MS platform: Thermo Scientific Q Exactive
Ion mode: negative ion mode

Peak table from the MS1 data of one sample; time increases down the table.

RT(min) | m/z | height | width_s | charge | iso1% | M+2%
13.82 | 354.958 | 2.4e5 | 20 | 1 | 9 | 42
13.82 | 87.009 | 2.1e5 | 239 | - | - | -
13.82 | 284.099 | 1.8e5 | 9 | - | - | -
13.82 | 286.177 | 1.5e5 | 10 | - | - | -
13.82 | 215.033 | 1.4e5 | 7 | - | - | -
13.82 | 125.024 | 9.5e4 | 10 | - | - | -
13.82 | 298.114 | 9.4e4 | 9 | - | - | -
13.82 | 501.023 | 8.1e4 | 16 | - | - | -
13.82 | 544.986 | 6.6e4 | 13 | - | - | -
13.82 | 283.030 | 5.5e4 | 9 | - | - | -
13.82 | 201.038 | 5.1e4 | 9 | - | - | -
13.82 | 97.029 | 4.7e4 | 13 | - | - | -
13.82 | 217.030 | 4.2e4 | 7 | - | - | -
13.87 | 86.025 | 6.9e4 | 178 | - | - | -
13.89 | 96.977 | 1.8e5 | 30 | - | - | -
13.92 | 229.094 | 4.0e5 | 10 | - | - | -
13.92 | 412.167 | 1.7e5 | 12 | - | - | -
13.92 | 458.192 | 1.1e5 | 12 | - | - | -
13.92 | 593.173 | 1.0e5 | 10 | - | - | -
13.92 | 615.155 | 9.6e4 | 10 | - | - | -
13.92 | 471.085 | 6.6e4 | 12 | - | - | -
13.92 | 311.097 | 4.7e4 | 10 | - | - | -
13.92 | 418.149 | 4.2e4 | 10 | - | - | -
13.92 | 291.122 | 4.0e4 | 9 | - | - | -
13.94 | 415.142 | 2.6e5 | 10 | - | - | -
13.94 | 389.126 | 1.7e5 | 10 | - | - | -
13.94 | 435.152 | 1.5e5 | 12 | - | - | -
13.94 | 335.139 | 1.4e5 | 12 | - | - | -
13.94 | 472.208 | 6.1e4 | 10 | - | - | -
13.94 | 251.075 | 5.0e4 | 12 | - | - | -
13.94 | 391.123 | 4.2e4 | 10 | - | - | -
13.94 | 228.090 | 4.1e4 | 13 | - | - | -
13.97 | 352.146 | 3.6e5 | 10 | - | - | -
13.97 | 375.131 | 7.7e4 | 13 | - | - | -
13.97 | 495.174 | 6.2e4 | 12 | - | - | -
13.97 | 355.154 | 4.2e4 | 10 | - | - | -
14.01 | 140.964 | 8.3e4 | 22 | - | - | -
14.06 | 94.951 | 9.8e4 | 20 | - | - | -
14.09 | 538.183 | 3.8e4 | 10 | - | - | -
14.11 | 106.041 | 3.1e5 | 44 | - | - | -
14.11 | 107.036 | 5.4e4 | 23 | - | - | -
14.18 | 156.998 | 8.6e4 | 72 | - | - | -
14.21 | 94.951 | 1.0e5 | 23 | - | - | -
14.21 | 140.964 | 8.2e4 | 10 | - | - | -
14.31 | 130.135 | 5.2e4 | 74 | - | - | -
14.33 | 208.935 | 4.3e4 | 90 | - | - | -
14.38 | 313.172 | 2.5e5 | 13 | 1 | 7 | -
14.53 | 244.130 | 1.5e5 | 15 | 1 | 10 | -
14.53 | 280.957 | 4.2e4 | 111 | - | - | -
14.58 | 156.944 | 4.6e4 | 102 | - | - | -
14.60 | 140.964 | 8.3e4 | 37 | - | - | -
14.60 | 116.035 | 4.6e4 | 10 | - | - | -
14.65 | 156.999 | 1.0e5 | 48 | - | - | -
14.68 | 121.014 | 6.3e4 | 63 | - | - | -
14.70 | 95.010 | 1.0e5 | 32 | - | - | -
14.75 | 116.035 | 5.0e4 | 42 | - | - | -
14.82 | 341.178 | 1.7e5 | 17 | - | - | -
14.82 | 94.951 | 1.0e5 | 37 | - | - | -
14.82 | 120.020 | 6.5e4 | 204 | - | - | -
14.85 | 100.986 | 1.1e5 | 128 | - | - | -
14.85 | 254.961 | 5.1e4 | 102 | - | - | -
14.87 | 196.994 | 2.3e5 | 123 | - | - | -
14.87 | 232.925 | 1.2e5 | 90 | - | - | -
14.87 | 155.947 | 8.0e4 | 99 | - | - | -
14.87 | 96.985 | 6.7e4 | 154 | - | - | -
14.87 | 121.014 | 6.2e4 | 16 | - | - | -
14.89 | 173.957 | 1.4e5 | 107 | - | - | -
14.92 | 141.070 | 8.0e4 | 9 | - | - | -
14.94 | 95.010 | 8.3e4 | 23 | - | - | -
14.97 | 232.979 | 1.6e5 | 101 | - | - | -
14.97 | 176.984 | 1.2e5 | 121 | - | - | -
14.97 | 174.955 | 8.7e4 | 101 | - | - | -
14.97 | 336.899 | 5.0e4 | 94 | - | - | -
14.97 | 340.924 | 4.3e4 | 107 | - | - | -
14.99 | 313.172 | 2.4e5 | 22 | - | - | -
14.99 | 276.932 | 4.1e4 | 100 | - | - | -
15.03 | 95.010 | 1.0e5 | 8 | - | - | -
15.03 | 141.070 | 8.2e4 | 8 | - | - | -
15.05 | 121.014 | 6.1e4 | 4 | - | - | -
15.06 | 144.975 | 6.6e4 | 111 | - | - | -
15.07 | 95.011 | 7.4e4 | 3 | - | - | -
15.13 | 194.940 | 4.5e4 | 100 | - | - | -
15.20 | 94.951 | 1.1e5 | 21 | - | - | -
15.20 | 140.963 | 8.6e4 | 21 | - | - | -
15.22 | 258.921 | 4.6e4 | 94 | - | - | -
15.22 | 99.009 | 3.8e4 | 8 | - | - | -
15.23 | 198.954 | 6.6e4 | 122 | - | - | -
15.38 | 156.998 | 9.7e4 | 11 | - | - | -
15.43 | 94.951 | 9.6e4 | 12 | - | - | -
15.43 | 140.964 | 9.0e4 | 6 | - | - | -
15.43 | 156.998 | 8.5e4 | 4 | - | - | -
15.45 | 99.009 | 3.9e4 | 3 | - | - | -
15.48 | 143.991 | 1.6e5 | 48 | - | - | -
15.48 | 156.998 | 8.6e4 | 4 | - | - | -
15.50 | 188.939 | 1.0e5 | 107 | - | - | -
15.50 | 134.973 | 6.5e4 | 107 | - | - | -
15.53 | 162.960 | 1.9e5 | 112 | - | - | -
15.54 | 181.009 | 3.2e5 | 155 | - | - | -
15.55 | 228.932 | 1.2e5 | 106 | - | - | -
15.61 | 101.981 | 8.7e4 | 46 | - | - | -
15.62 | 95.010 | 8.7e4 | 16 | - | - | -
15.66 | 246.981 | 1.2e5 | 110 | - | - | -
15.67 | 204.971 | 2.1e5 | 111 | - | - | -
15.67 | 94.951 | 8.1e4 | 16 | - | - | -
15.67 | 270.943 | 8.1e4 | 108 | - | - | -
15.69 | 286.974 | 5.5e4 | 107 | - | - | -
15.69 | 145.971 | 5.3e4 | 44 | - | - | -
15.72 | 130.040 | 4.1e4 | 24 | - | - | -
15.73 | 140.964 | 9.2e4 | 11 | - | - | -
15.73 | 123.989 | 4.4e4 | 54 | - | - | -
15.74 | 116.035 | 5.3e4 | 33 | - | - | -
15.76 | 121.014 | 4.8e4 | 5 | - | - | -
15.82 | 223.020 | 1.2e5 | 164 | - | - | -
15.82 | 141.070 | 9.2e4 | 4 | - | - | -
15.88 | 94.951 | 6.7e4 | 7 | - | - | -
15.90 | 135.895 | 2.3e5 | 2 | - | - | -
15.90 | 208.935 | 1.6e5 | 2 | - | - | -
15.90 | 116.972 | 9.6e4 | 2 | - | - | -
15.90 | 141.071 | 8.0e4 | 14 | - | - | -
15.90 | 130.135 | 4.3e4 | 26 | - | - | -
15.93 | 313.931 | 1.2e5 | 60 | - | - | -
15.93 | 260.976 | 1.0e5 | 37 | - | - | -
15.93 | 282.958 | 8.6e4 | 22 | - | - | -
15.93 | 237.950 | 6.9e4 | 16 | - | - | -
15.93 | 96.939 | 6.5e4 | 7 | - | - | -
15.96 | 133.014 | 1.1e5 | 61 | - | - | -
15.97 | 161.914 | 7.1e4 | 18 | - | - | -
15.98 | 98.972 | 8.8e4 | 34 | - | - | -
15.98 | 115.921 | 6.9e4 | 23 | - | - | -
15.98 | 278.932 | 4.2e4 | 31 | - | - | -
16.02 | 96.976 | 1.2e5 | 133 | - | - | -
16.02 | 200.955 | 5.5e4 | 38 | - | - | -
16.02 | 260.892 | 4.4e4 | 34 | - | - | -
16.04 | 88.988 | 6.7e4 | 55 | - | - | -
16.06 | 222.135 | 4.1e5 | 20 | 1 | 10 | -
16.07 | 147.030 | 3.8e4 | 69 | - | - | -
16.12 | 78.981 | 6.9e4 | 14 | - | - | -
16.13 | 191.020 | 3.9e5 | 52 | - | - | -
16.13 | 111.009 | 5.1e4 | 52 | - | - | -
16.14 | 196.902 | 4.1e4 | 15 | - | - | -
16.16 | 96.939 | 2.3e5 | 10 | - | - | -
16.16 | 181.947 | 7.2e4 | 56 | - | - | -
16.16 | 238.910 | 4.6e4 | 46 | - | - | -
16.17 | 396.854 | 5.3e4 | 43 | - | - | -
16.19 | 96.939 | 2.5e5 | 5 | - | - | -
16.19 | 159.965 | 1.4e5 | 47 | - | - | -
16.20 | 294.906 | 4.4e4 | 50 | - | - | -
16.21 | 77.015 | 1.7e5 | 45 | - | - | -
16.21 | 122.025 | 4.4e4 | 10 | - | - | -
16.22 | 97.000 | 2.5e5 | 7 | - | - | -
16.23 | 95.010 | 8.3e4 | 12 | - | - | -
16.23 | 78.981 | 8.3e4 | 6 | - | - | -
16.23 | 298.932 | 7.1e4 | 51 | - | - | -
16.23 | 141.071 | 6.4e4 | 12 | - | - | -
16.23 | 130.135 | 4.5e4 | 16 | - | - | -
16.25 | 314.906 | 1.5e5 | 43 | - | - | -
16.25 | 78.936 | 8.5e4 | 18 | - | - | -
16.26 | 116.035 | 6.0e4 | 23 | - | - | -
16.26 | 236.992 | 4.0e4 | 118 | - | - | -
16.27 | 96.939 | 2.5e5 | 18 | - | - | -
16.27 | 292.924 | 9.6e4 | 35 | - | - | -
16.27 | 434.864 | 4.2e4 | 29 | - | - | -
16.28 | 198.918 | 1.1e5 | 46 | - | - | -
16.28 | 412.882 | 6.1e4 | 32 | - | - | -
16.28 | 454.839 | 4.8e4 | 33 | - | - | -
16.29 | 96.939 | 2.4e5 | 8 | - | - | -
16.33 | 156.999 | 9.8e4 | 46 | - | - | -
16.35 | 216.928 | 4.3e5 | 47 | - | - | -
16.35 | 336.888 | 1.1e5 | 44 | - | - | -
16.35 | 334.880 | 7.6e4 | 35 | - | - | -
16.37 | 176.936 | 3.5e5 | 41 | - | - | -
16.38 | 178.884 | 1.3e5 | 37 | - | - | -
16.38 | 78.981 | 8.6e4 | 9 | - | - | -
16.38 | 95.010 | 8.5e4 | 9 | - | - | -
16.39 | 97.000 | 2.2e5 | 2 | - | - | -
16.40 | 197.895 | 1.2e5 | 38 | - | - | -
16.41 | 236.903 | 1.7e5 | 38 | - | - | -
16.41 | 116.035 | 5.8e4 | 7 | - | - | -
16.42 | 78.937 | 7.8e4 | 4 | - | - | -
16.42 | 141.071 | 5.4e4 | 4 | - | - | -
16.43 | 98.974 | 1.4e5 | 64 | - | - | -
16.43 | 194.937 | 6.2e4 | 39 | - | - | -
16.44 | 274.872 | 3.4e5 | 36 | - | - | -
16.44 | 131.071 | 9.1e4 | 333 | - | - | -
16.44 | 356.862 | 7.7e4 | 43 | - | - | -
16.44 | 130.135 | 4.1e4 | 25 | - | - | -
16.45 | 158.925 | 4.7e4 | 41 | - | - | -
16.46 | 98.956 | 5.3e4 | 39 | - | - | -
16.48 | 97.000 | 2.5e5 | 14 | - | - | -
16.48 | 78.981 | 8.4e4 | 13 | - | - | -
16.49 | 80.963 | 4.9e4 | 60 | - | - | -
16.50 | 348.912 | 9.1e4 | 38 | - | - | -
16.51 | 314.880 | 2.2e5 | 36 | - | - | -
16.51 | 276.895 | 1.0e5 | 46 | - | - | -
16.51 | 352.850 | 9.5e4 | 34 | 1 | 27 | -
16.51 | 270.925 | 6.2e4 | 28 | - | - | -
16.51 | 278.950 | 4.4e4 | 38 | - | - | -
16.51 | 156.936 | 4.2e4 | 42 | - | - | -
16.52 | 194.901 | 6.1e4 | 27 | - | - | -
16.52 | 253.924 | 4.5e4 | 39 | - | - | -
